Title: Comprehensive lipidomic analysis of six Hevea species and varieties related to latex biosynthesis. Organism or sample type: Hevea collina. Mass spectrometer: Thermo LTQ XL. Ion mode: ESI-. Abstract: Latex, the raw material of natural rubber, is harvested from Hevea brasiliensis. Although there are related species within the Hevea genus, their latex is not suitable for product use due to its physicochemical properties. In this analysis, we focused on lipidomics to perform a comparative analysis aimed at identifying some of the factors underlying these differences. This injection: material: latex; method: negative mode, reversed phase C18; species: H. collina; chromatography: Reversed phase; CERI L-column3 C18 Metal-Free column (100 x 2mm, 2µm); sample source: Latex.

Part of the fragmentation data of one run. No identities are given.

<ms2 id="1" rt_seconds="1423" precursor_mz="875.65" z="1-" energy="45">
<mz_array>100.57 106.18 109.01 131.30 132.37 187.63 238.61 240.80 276.66 392.79</mz_array>
<intensity_array>759 816 826 1000 803 865 829 805 926 954</intensity_array>
</ms2>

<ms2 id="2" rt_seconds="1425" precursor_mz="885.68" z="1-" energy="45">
<mz_array>124.01 140.71 143.92 145.42 154.44 180.77 255.40 300.73 302.69 312.06 330.04 391.54 406.20 530.45 620.82 662.27 774.17 795.45 885.70</mz_array>
<intensity_array>665 584 616 734 601 672 730 639 710 631 687 558 666 688 822 660 729 648 1000</intensity_array>
</ms2>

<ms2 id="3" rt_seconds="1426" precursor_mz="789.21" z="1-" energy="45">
<mz_array>100.30 107.78 132.77 137.60 146.61 178.48 185.68 189.55 210.72 251.67 255.80 278.46 316.50 373.45 393.60 396.05 443.52 510.57 601.93 748.79 789.21</mz_array>
<intensity_array>142 141 163 151 158 141 136 156 154 143 158 136 130 154 152 160 172 194 144 123 1000</intensity_array>
</ms2>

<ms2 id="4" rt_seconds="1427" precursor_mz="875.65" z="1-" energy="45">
<mz_array>108.53 116.01 124.55 125.32 133.89 159.01 172.35 193.68 204.76 235.32 318.46 421.23 480.41 481.56 573.41 639.73 748.98</mz_array>
<intensity_array>701 825 1000 831 760 933 926 988 828 854 953 962 900 864 844 970 1000</intensity_array>
</ms2>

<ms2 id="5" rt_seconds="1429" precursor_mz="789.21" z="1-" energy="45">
<mz_array>101.85 102.75 103.17 114.79 118.73 129.28 144.22 160.65 178.66 262.31 307.42 318.13 335.00 356.99 396.42 424.65 534.38 563.48 746.94 789.21</mz_array>
<intensity_array>107 121 123 110 111 123 124 122 121 126 116 119 132 141 124 125 126 115 132 1000</intensity_array>
</ms2>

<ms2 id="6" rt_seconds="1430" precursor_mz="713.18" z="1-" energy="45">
<mz_array>119.53 155.34 156.36 285.70 291.12 305.18 465.29 466.70 669.19 713.18</mz_array>
<intensity_array>184 187 194 206 211 188 195 204 514 1000</intensity_array>
</ms2>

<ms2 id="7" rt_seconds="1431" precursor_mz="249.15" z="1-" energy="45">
<mz_array>107.83 117.14 133.69 138.08 182.34 184.29 197.22 249.15</mz_array>
<intensity_array>333 372 365 372 399 397 392 1000</intensity_array>
</ms2>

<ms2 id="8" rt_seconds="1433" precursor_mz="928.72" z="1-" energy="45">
<mz_array>101.44 102.94 107.85 149.38 172.95 174.79 249.15 273.15 283.26 297.28 366.26 402.61 474.75 529.86 669.91 726.55 882.72 928.70</mz_array>
<intensity_array>152 185 179 179 167 159 149 190 701 318 150 166 180 170 203 144 1000 234</intensity_array>
</ms2>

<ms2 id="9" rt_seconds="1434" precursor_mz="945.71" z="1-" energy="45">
<mz_array>112.40 112.44 115.55 118.96 133.88 137.36 167.95 172.51 196.19 199.22 203.21 209.07 230.62 282.23 405.94 449.65 482.00 637.41 646.88 684.31 810.21</mz_array>
<intensity_array>756 842 691 751 916 765 938 801 879 767 798 833 861 863 870 730 856 795 903 1000 787</intensity_array>
</ms2>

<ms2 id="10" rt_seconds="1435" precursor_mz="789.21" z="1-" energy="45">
<mz_array>102.64 108.95 143.53 174.01 178.04 185.68 234.03 235.55 256.93 259.16 280.21 283.15 290.70 292.83 296.21 321.05 411.78 458.82 503.83 530.61 549.47 601.67 746.38 789.21</mz_array>
<intensity_array>104 114 127 110 104 117 106 135 121 120 110 136 111 113 124 110 125 134 102 127 136 111 137 1000</intensity_array>
</ms2>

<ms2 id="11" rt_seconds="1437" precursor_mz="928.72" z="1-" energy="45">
<mz_array>106.24 118.87 143.16 154.68 168.94 190.78 200.56 248.82 254.16 265.30 283.26 287.21 287.62 297.28 327.60 355.51 495.97 685.55 813.88 882.72 928.72</mz_array>
<intensity_array>99 103 115 134 100 94 135 126 106 103 349 144 107 193 122 120 139 114 101 1000 252</intensity_array>
</ms2>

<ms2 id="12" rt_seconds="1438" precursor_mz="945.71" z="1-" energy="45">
<mz_array>103.71 111.19 112.18 132.45 137.67 139.83 169.84 216.10 222.21 247.28 340.32 340.35 344.54 508.23 622.37 677.41 740.77</mz_array>
<intensity_array>737 733 871 716 882 697 801 796 811 967 685 730 699 936 864 771 1000</intensity_array>
</ms2>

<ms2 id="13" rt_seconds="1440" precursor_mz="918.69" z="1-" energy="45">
<mz_array>114.29 118.14 163.96 197.82 260.25 382.19 464.08 583.41 749.37 918.71</mz_array>
<intensity_array>277 317 376 394 312 374 308 311 327 1000</intensity_array>
</ms2>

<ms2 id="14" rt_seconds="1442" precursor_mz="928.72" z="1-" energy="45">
<mz_array>137.19 184.17 194.95 201.02 217.98 225.22 262.52 272.50 273.82 278.55 283.27 322.31 328.21 349.07 396.53 655.26 882.72 926.52 928.74</mz_array>
<intensity_array>161 153 143 135 169 154 138 173 160 152 283 156 170 165 207 180 1000 193 278</intensity_array>
</ms2>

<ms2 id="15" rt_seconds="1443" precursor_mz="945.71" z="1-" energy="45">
<mz_array>107.08 107.43 112.16 117.75 128.28 146.60 175.94 186.02 198.51 254.24 259.86 262.57 281.21 365.53 413.71 436.02 601.81 900.18</mz_array>
<intensity_array>794 965 968 916 799 807 841 812 853 878 859 816 1000 849 929 888 897 892</intensity_array>
</ms2>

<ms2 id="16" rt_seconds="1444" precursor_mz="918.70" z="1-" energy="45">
<mz_array>105.17 127.46 132.76 146.03 158.66 225.78 301.71 348.99 373.55 431.07 456.20 589.21 614.10 709.28</mz_array>
<intensity_array>791 870 874 756 732 861 684 783 949 703 1000 752 966 742</intensity_array>
</ms2>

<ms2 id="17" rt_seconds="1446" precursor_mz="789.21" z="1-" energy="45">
<mz_array>100.86 115.35 146.99 148.45 155.95 196.70 197.58 201.79 254.19 255.46 259.42 559.28 653.20 665.16 678.39 715.28 776.05 789.21</mz_array>
<intensity_array>116 117 117 111 130 121 110 103 111 139 98 138 174 128 140 116 117 1000</intensity_array>
</ms2>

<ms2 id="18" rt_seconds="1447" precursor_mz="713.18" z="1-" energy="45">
<mz_array>104.96 106.49 107.19 107.47 109.38 117.91 156.97 184.63 186.03 190.88 205.44 245.68 309.48 337.59 354.88 547.52 669.19 670.19 713.18</mz_array>
<intensity_array>199 177 190 185 178 176 220 175 188 197 185 166 190 176 185 190 604 249 1000</intensity_array>
</ms2>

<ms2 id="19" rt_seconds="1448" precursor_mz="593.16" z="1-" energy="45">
<mz_array>143.59 170.02 182.18 182.30 191.14 194.47 236.11 277.81 371.58 449.63 471.82 537.55 593.15</mz_array>
<intensity_array>395 418 369 377 325 409 358 413 431 346 361 439 1000</intensity_array>
</ms2>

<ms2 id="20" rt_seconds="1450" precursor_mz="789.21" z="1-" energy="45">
<mz_array>112.92 114.81 162.94 192.17 202.34 232.97 360.44 449.99 464.09 621.18 789.21</mz_array>
<intensity_array>109 127 126 116 111 112 106 102 106 132 1000</intensity_array>
</ms2>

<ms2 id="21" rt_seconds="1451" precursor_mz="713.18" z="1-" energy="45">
<mz_array>134.27 150.71 160.52 187.09 187.61 190.02 212.16 220.28 231.78 252.01 255.96 284.78 289.02 298.80 315.35 382.29 397.73 539.14 648.48 667.48 669.18 713.18</mz_array>
<intensity_array>225 233 216 190 209 227 198 197 216 201 191 211 189 195 186 187 222 238 212 241 335 1000</intensity_array>
</ms2>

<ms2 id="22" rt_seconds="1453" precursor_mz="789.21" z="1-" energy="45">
<mz_array>106.21 122.72 145.18 156.34 314.78 317.43 327.38 386.31 398.62 423.26 541.74 554.42 572.25 780.89 789.21</mz_array>
<intensity_array>100 111 99 105 120 129 121 96 105 115 111 105 112 117 1000</intensity_array>
</ms2>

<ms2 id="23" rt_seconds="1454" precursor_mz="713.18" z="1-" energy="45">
<mz_array>101.66 102.54 126.55 127.92 132.80 160.67 180.76 184.77 217.31 222.73 244.51 248.75 296.99 334.44 417.56 436.66 463.30 472.21 488.99 544.39 591.47 669.19 713.18</mz_array>
<intensity_array>189 162 222 162 204 217 160 194 174 189 186 181 187 199 173 163 173 191 174 181 197 361 1000</intensity_array>
</ms2>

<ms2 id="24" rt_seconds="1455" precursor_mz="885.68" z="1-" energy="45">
<mz_array>103.33 120.34 123.36 131.15 154.86 157.65 175.37 177.79 199.85 200.86 293.81 294.15 350.12 542.06 730.15 733.59 797.19</mz_array>
<intensity_array>861 760 834 761 765 952 822 852 921 901 860 1000 811 884 919 878 821</intensity_array>
</ms2>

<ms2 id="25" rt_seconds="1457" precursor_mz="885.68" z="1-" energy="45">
<mz_array>107.00 110.50 114.55 131.48 139.76 141.45 157.30 178.38 179.80 181.98 184.67 196.96 261.86 269.57 669.07 737.66 748.84 762.28 782.60 838.94 856.45</mz_array>
<intensity_array>859 712 909 857 798 807 872 813 775 927 784 861 817 747 970 792 929 737 1000 834 866</intensity_array>
</ms2>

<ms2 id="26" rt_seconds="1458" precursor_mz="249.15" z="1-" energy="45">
<mz_array>100.26 105.56 123.95 125.83 143.06 144.01 171.43 171.70 183.42 187.98 203.18</mz_array>
<intensity_array>895 1000 908 970 898 852 871 892 912 931 945</intensity_array>
</ms2>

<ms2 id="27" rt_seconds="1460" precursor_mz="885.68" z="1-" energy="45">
<mz_array>120.65 122.57 138.19 157.62 186.00 186.83 215.83 249.35 280.76 320.47 597.45 638.85</mz_array>
<intensity_array>598 718 671 694 928 686 1000 701 691 633 756 793</intensity_array>
</ms2>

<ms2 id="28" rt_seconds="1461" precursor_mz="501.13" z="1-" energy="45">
<mz_array>105.12 108.82 110.12 139.49 155.87 163.21 188.26 221.43 273.44 287.81 316.21 359.47 386.67 450.08 501.14</mz_array>
<intensity_array>389 352 310 362 343 346 342 349 366 324 383 389 346 354 1000</intensity_array>
</ms2>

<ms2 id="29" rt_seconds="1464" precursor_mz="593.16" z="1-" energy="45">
<mz_array>110.14 112.08 117.58 150.16 151.87 216.83 264.08 271.73 295.55 295.87 396.32 445.67 452.54 459.72 593.16</mz_array>
<intensity_array>240 257 259 227 196 239 226 243 203 246 219 270 195 212 1000</intensity_array>
</ms2>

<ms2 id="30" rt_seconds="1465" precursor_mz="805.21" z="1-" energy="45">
<mz_array>112.61 116.44 123.65 124.17 128.72 139.38 150.78 153.31 209.69 292.27 296.54 300.36 314.89 327.11 471.73 472.18 805.21</mz_array>
<intensity_array>638 611 500 531 571 487 574 530 583 540 551 608 550 538 630 603 1000</intensity_array>
</ms2>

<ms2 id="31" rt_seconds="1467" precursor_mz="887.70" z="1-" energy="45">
<mz_array>100.16 103.59 104.92 107.72 107.99 109.99 110.85 113.31 116.95 118.31 136.08 142.72 144.49 149.44 152.49 155.91 166.92 170.81 182.69 219.33 276.49 289.28 352.93 374.75 517.16 542.46 706.29 887.69</mz_array>
<intensity_array>470 388 419 386 451 398 431 511 452 384 408 415 398 428 376 401 378 434 436 383 465 495 397 422 428 439 453 1000</intensity_array>
</ms2>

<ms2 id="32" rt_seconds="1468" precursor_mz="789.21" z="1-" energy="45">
<mz_array>136.99 150.07 157.33 161.69 165.54 178.95 181.38 182.40 189.52 206.36 229.03 246.44 248.80 288.72 317.24 557.62 789.21</mz_array>
<intensity_array>180 159 144 160 150 209 167 143 147 172 129 130 144 148 148 143 1000</intensity_array>
</ms2>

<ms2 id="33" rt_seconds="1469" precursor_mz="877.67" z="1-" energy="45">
<mz_array>119.03 120.45 136.63 147.90 184.19 192.63 194.60 195.54 205.07 210.31 215.94 224.90 362.38 427.88 569.03 877.66</mz_array>
<intensity_array>351 308 306 350 347 324 339 326 310 329 347 302 342 339 323 1000</intensity_array>
</ms2>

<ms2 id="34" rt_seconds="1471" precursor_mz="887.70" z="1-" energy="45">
<mz_array>110.96 113.80 114.69 120.76 132.55 137.39 161.24 169.37 177.00 202.50 218.80 220.70 249.33 294.12 442.10 887.70</mz_array>
<intensity_array>160 185 171 186 208 192 153 160 190 231 163 171 205 191 235 1000</intensity_array>
</ms2>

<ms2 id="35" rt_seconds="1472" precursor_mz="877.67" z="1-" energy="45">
<mz_array>101.30 106.51 117.48 119.45 123.14 125.21 141.53 155.04 164.84 165.09 166.79 168.12 179.28 193.46 197.80 251.03 294.28 437.74 798.22 834.51 877.67</mz_array>
<intensity_array>355 445 318 411 394 345 349 400 366 349 442 466 413 372 330 389 376 389 415 361 1000</intensity_array>
</ms2>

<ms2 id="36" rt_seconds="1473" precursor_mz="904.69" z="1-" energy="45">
<mz_array>106.34 108.73 118.47 118.84 119.78 120.16 130.99 146.37 149.92 169.76 181.56 212.79 219.19 448.40 476.79 814.34 843.02</mz_array>
<intensity_array>780 1000 839 934 736 825 793 952 882 801 833 771 750 810 894 829 779</intensity_array>
</ms2>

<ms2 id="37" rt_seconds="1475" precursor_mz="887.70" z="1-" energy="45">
<mz_array>102.84 105.53 112.13 132.35 137.17 229.54 373.22 399.83 402.34 519.28 610.41 887.70</mz_array>
<intensity_array>136 156 157 139 130 137 174 157 184 173 184 1000</intensity_array>
</ms2>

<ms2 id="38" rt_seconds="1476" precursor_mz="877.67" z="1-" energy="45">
<mz_array>113.22 116.30 119.87 128.16 163.42 186.53 201.22 208.58 213.34 220.78 221.87 252.92 294.70 319.15 382.13 422.74 439.08 440.91 737.78 838.80 877.67</mz_array>
<intensity_array>367 333 395 393 431 369 352 420 379 380 402 419 349 448 425 336 485 425 347 387 1000</intensity_array>
</ms2>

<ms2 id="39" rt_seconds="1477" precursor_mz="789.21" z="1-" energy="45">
<mz_array>100.78 102.29 106.66 111.38 114.02 159.47 172.35 181.45 181.50 209.99 265.65 332.18 336.46 486.35 540.35 552.32 568.13 785.63 789.21</mz_array>
<intensity_array>118 112 143 125 121 130 129 187 122 148 136 136 133 167 136 139 148 131 1000</intensity_array>
</ms2>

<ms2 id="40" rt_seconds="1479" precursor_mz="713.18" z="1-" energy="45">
<mz_array>105.39 108.18 111.12 112.34 119.78 126.59 129.37 130.57 132.51 159.78 173.82 245.48 301.19 429.07 493.89 665.21 669.20 691.46 713.18</mz_array>
<intensity_array>295 365 301 322 304 310 276 336 277 276 257 305 293 325 318 333 375 327 1000</intensity_array>
</ms2>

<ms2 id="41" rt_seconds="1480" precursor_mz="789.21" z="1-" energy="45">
<mz_array>101.80 111.28 122.25 131.12 161.29 162.87 174.10 266.97 299.44 303.27 359.57 448.05 522.95 651.37 652.88 712.51 789.21</mz_array>
<intensity_array>111 112 121 124 121 120 111 118 128 128 123 116 121 127 113 121 1000</intensity_array>
</ms2>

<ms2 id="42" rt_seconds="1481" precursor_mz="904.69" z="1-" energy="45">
<mz_array>100.64 140.38 167.24 168.80 198.78 267.58 276.33 310.57 332.09 396.22 419.93 468.17 631.13 631.18 671.88 697.10 753.67 783.89</mz_array>
<intensity_array>802 969 799 929 819 958 865 835 1000 882 833 902 972 949 901 921 881 901</intensity_array>
</ms2>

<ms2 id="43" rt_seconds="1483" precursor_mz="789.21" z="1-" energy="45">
<mz_array>108.55 128.14 131.68 132.44 136.78 145.28 248.97 255.94 264.21 272.94 275.37 276.62 317.02 343.41 361.56 517.55 539.34 603.09 789.21</mz_array>
<intensity_array>106 110 89 107 90 101 113 135 115 113 141 92 116 105 125 118 100 110 1000</intensity_array>
</ms2>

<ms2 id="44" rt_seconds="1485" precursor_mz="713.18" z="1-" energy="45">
<mz_array>106.64 117.58 135.59 155.89 181.86 229.86 272.15 277.24 280.26 425.37 556.44 669.19 688.14 713.18</mz_array>
<intensity_array>183 190 181 180 161 211 185 172 179 195 181 296 162 1000</intensity_array>
</ms2>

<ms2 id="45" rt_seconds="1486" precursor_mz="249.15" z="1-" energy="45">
<mz_array>104.63 111.06 116.79 121.63 141.26 168.21 170.57 200.50 203.94 210.97 249.15</mz_array>
<intensity_array>741 749 644 803 700 708 831 663 1000 729 821</intensity_array>
</ms2>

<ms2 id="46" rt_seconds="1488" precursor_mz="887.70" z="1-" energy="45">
<mz_array>112.23 138.90 148.12 169.28 171.07 194.44 224.23 231.62 335.57 346.08 394.28 405.98 583.23 682.19 771.22 885.79</mz_array>
<intensity_array>644 703 686 688 631 792 700 706 1000 676 666 648 804 804 702 725</intensity_array>
</ms2>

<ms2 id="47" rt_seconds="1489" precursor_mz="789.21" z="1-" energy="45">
<mz_array>102.22 102.40 117.11 147.43 152.59 152.59 178.57 184.99 190.33 194.18 209.57 236.11 266.84 281.59 305.88 442.21 536.19 712.98 789.21</mz_array>
<intensity_array>138 111 126 139 111 117 136 118 131 135 130 130 129 129 119 152 143 120 1000</intensity_array>
</ms2>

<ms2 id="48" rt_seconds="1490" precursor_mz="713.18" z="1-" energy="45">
<mz_array>109.24 110.82 123.20 173.45 177.41 179.36 249.91 346.15 384.97 413.32 436.44 450.27 513.04 546.40 621.54 656.16 669.19 713.19</mz_array>
<intensity_array>186 196 223 214 220 189 210 170 186 181 203 182 176 184 213 227 419 1000</intensity_array>
</ms2>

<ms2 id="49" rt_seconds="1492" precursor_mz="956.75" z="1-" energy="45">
<mz_array>104.37 109.70 112.33 121.34 130.50 145.75 180.39 182.99 191.18 194.49 240.55 241.02 242.20 257.54 329.88 407.93 511.04 580.09 772.09</mz_array>
<intensity_array>736 725 776 732 787 831 827 799 896 908 796 856 902 824 810 889 1000 867 900</intensity_array>
</ms2>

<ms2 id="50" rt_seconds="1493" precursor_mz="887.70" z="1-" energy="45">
<mz_array>106.13 121.59 132.83 136.93 146.77 157.97 168.84 216.71 249.29 256.02 258.96 311.39 351.30 356.74 486.91</mz_array>
<intensity_array>810 1000 868 769 745 740 745 833 809 866 917 840 771 869 829</intensity_array>
</ms2>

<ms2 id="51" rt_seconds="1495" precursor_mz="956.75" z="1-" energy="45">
<mz_array>107.97 116.03 124.52 176.13 232.32 239.14 240.94 258.57 289.47 307.69 361.42 406.06 544.46 667.32 688.72 733.44 759.64 917.61 936.04</mz_array>
<intensity_array>796 846 785 751 858 934 785 841 821 814 798 741 756 776 889 885 833 861 1000</intensity_array>
</ms2>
